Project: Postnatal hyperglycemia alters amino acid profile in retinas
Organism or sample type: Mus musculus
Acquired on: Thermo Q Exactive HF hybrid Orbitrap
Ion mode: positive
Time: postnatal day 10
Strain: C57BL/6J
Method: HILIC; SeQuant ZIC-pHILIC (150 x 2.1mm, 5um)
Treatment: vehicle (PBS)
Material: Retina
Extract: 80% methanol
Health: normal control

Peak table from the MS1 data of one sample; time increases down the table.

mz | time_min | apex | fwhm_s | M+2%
230.0602 | 5.14 | 6.9e4 | 22 | -
121.0399 | 5.17 | 1.1e5 | 21 | -
212.0399 | 5.17 | 3.3e4 | 22 | -
134.0813 | 5.19 | 2.0e5 | 18 | -
106.0867 | 5.19 | 5.2e4 | 21 | -
150.0341 | 5.21 | 1.3e5 | 24 | -
271.0745 | 5.24 | 3.0e4 | 27 | -
273.0454 | 5.26 | 1.5e5 | 20 | -
308.0850 | 5.26 | 6.8e4 | 23 | -
313.0379 | 5.26 | 4.0e4 | 19 | -
244.1542 | 5.29 | 8.3e4 | 30 | -
102.0555 | 5.31 | 1.7e5 | 19 | -
204.1229 | 5.31 | 1.4e5 | 30 | -
462.1518 | 5.31 | 4.5e4 | 20 | -
81.0342 | 5.31 | 3.9e4 | 20 | -
204.0324 | 5.31 | 3.8e4 | 23 | -
113.0349 | 5.33 | 3.0e5 | 23 | -
286.1030 | 5.33 | 1.3e5 | 24 | -
112.0509 | 5.33 | 1.0e5 | 43 | -
154.0610 | 5.33 | 8.3e4 | 23 | -
251.0635 | 5.33 | 7.5e4 | 20 | -
117.0550 | 5.33 | 5.3e4 | 19 | -
232.0890 | 5.39 | 1.3e5 | 15 | -
168.0655 | 5.39 | 9.6e4 | 19 | -
229.0819 | 5.39 | 6.6e4 | 21 | -
160.1331 | 5.39 | 4.9e4 | 27 | -
99.0446 | 5.39 | 4.3e4 | 21 | -
105.0428 | 5.41 | 9.4e4 | 148 | -
183.1015 | 5.41 | 5.7e4 | 30 | -
124.0396 | 5.41 | 4.6e4 | 27 | -
232.2171 | 5.43 | 1.8e5 | 17 | -
142.0863 | 5.43 | 5.5e4 | 32 | -
219.0796 | 5.43 | 4.6e4 | 28 | -
241.1044 | 5.43 | 3.2e4 | 25 | -
223.9496 | 5.48 | 3.0e5 | 83 | 46
211.9963 | 5.48 | 3.0e5 | 17 | -
229.1547 | 5.48 | 1.5e5 | 36 | -
206.0811 | 5.48 | 8.4e4 | 17 | -
85.0291 | 5.48 | 8.2e4 | 26 | -
317.9602 | 5.48 | 3.7e4 | 17 | -
84.0563 | 5.48 | 3.6e4 | 33 | -
268.0192 | 5.50 | 1.6e5 | 36 | -
100.1126 | 5.50 | 1.6e5 | 19 | -
254.1018 | 5.50 | 9.5e4 | 20 | -
169.0607 | 5.50 | 5.3e4 | 22 | -
240.1018 | 5.50 | 5.2e4 | 22 | -
112.0622 | 5.50 | 5.1e4 | 11 | -
136.0757 | 5.50 | 5.1e4 | 16 | -
401.0033 | 5.50 | 4.5e4 | 12 | -
423.0840 | 5.50 | 3.8e4 | 17 | -
75.0560 | 5.50 | 3.8e4 | 18 | -
238.1646 | 5.50 | 3.8e4 | 13 | -
282.1906 | 5.53 | 1.8e5 | 27 | -
251.9885 | 5.53 | 1.3e5 | 18 | -
253.0224 | 5.53 | 6.1e4 | 15 | -
189.1232 | 5.53 | 5.1e4 | 30 | -
172.1524 | 5.53 | 4.9e4 | 38 | -
209.1019 | 5.53 | 4.5e4 | 25 | -
174.1123 | 5.53 | 3.8e4 | 35 | -
306.1115 | 5.53 | 3.3e4 | 27 | -
379.0212 | 5.53 | 3.2e4 | 12 | -
128.1071 | 5.53 | 3.2e4 | 20 | -
313.1754 | 5.53 | 3.0e4 | 68 | -
283.1034 | 5.55 | 1.3e5 | 19 | -
242.2225 | 5.55 | 9.0e4 | 54 | -
156.9984 | 5.55 | 8.8e4 | 14 | -
164.0374 | 5.55 | 3.7e4 | 27 | -
83.0473 | 5.55 | 3.4e4 | 17 | -
156.1019 | 5.55 | 3.3e4 | 28 | -
214.0990 | 5.55 | 3.3e4 | 79 | -
234.1582 | 5.57 | 1.3e5 | 24 | -
151.0614 | 5.57 | 1.1e5 | 23 | -
222.0793 | 5.57 | 3.8e4 | 21 | -
222.7853 | 5.57 | 3.5e4 | 5 | -
312.1299 | 5.61 | 7.6e4 | 18 | -
303.2165 | 5.61 | 4.7e4 | 23 | -
304.9151 | 5.61 | 4.0e4 | 14 | -
158.1175 | 5.61 | 3.5e4 | 24 | -
225.9478 | 5.63 | 1.2e5 | 36 | -
117.0662 | 5.63 | 6.6e4 | 21 | -
303.9247 | 5.63 | 5.3e4 | 33 | -
339.3447 | 5.63 | 4.2e4 | 88 | -
224.0916 | 5.65 | 2.2e5 | 21 | -
173.0808 | 5.65 | 9.1e4 | 24 | -
100.0398 | 5.65 | 5.9e4 | 20 | -
161.1647 | 5.65 | 3.7e4 | 102 | -
212.0399 | 5.65 | 3.7e4 | 26 | -
283.1938 | 5.65 | 3.3e4 | 15 | -
172.1332 | 5.65 | 2.9e4 | 11 | -
136.0896 | 5.67 | 7.9e4 | 10 | -
144.1019 | 5.67 | 3.7e4 | 21 | -
324.0834 | 5.67 | 3.0e4 | 9 | -
136.0329 | 5.72 | 1.5e5 | 10 | -
302.9170 | 5.72 | 9.0e4 | 98 | -
256.0586 | 5.72 | 7.5e4 | 154 | -
67.1506 | 5.72 | 7.4e4 | 21 | -
269.1601 | 5.72 | 5.7e4 | 29 | -
296.0511 | 5.74 | 5.2e4 | 12 | -
275.1590 | 5.74 | 4.5e4 | 20 | -
202.2277 | 5.74 | 4.4e4 | 24 | -
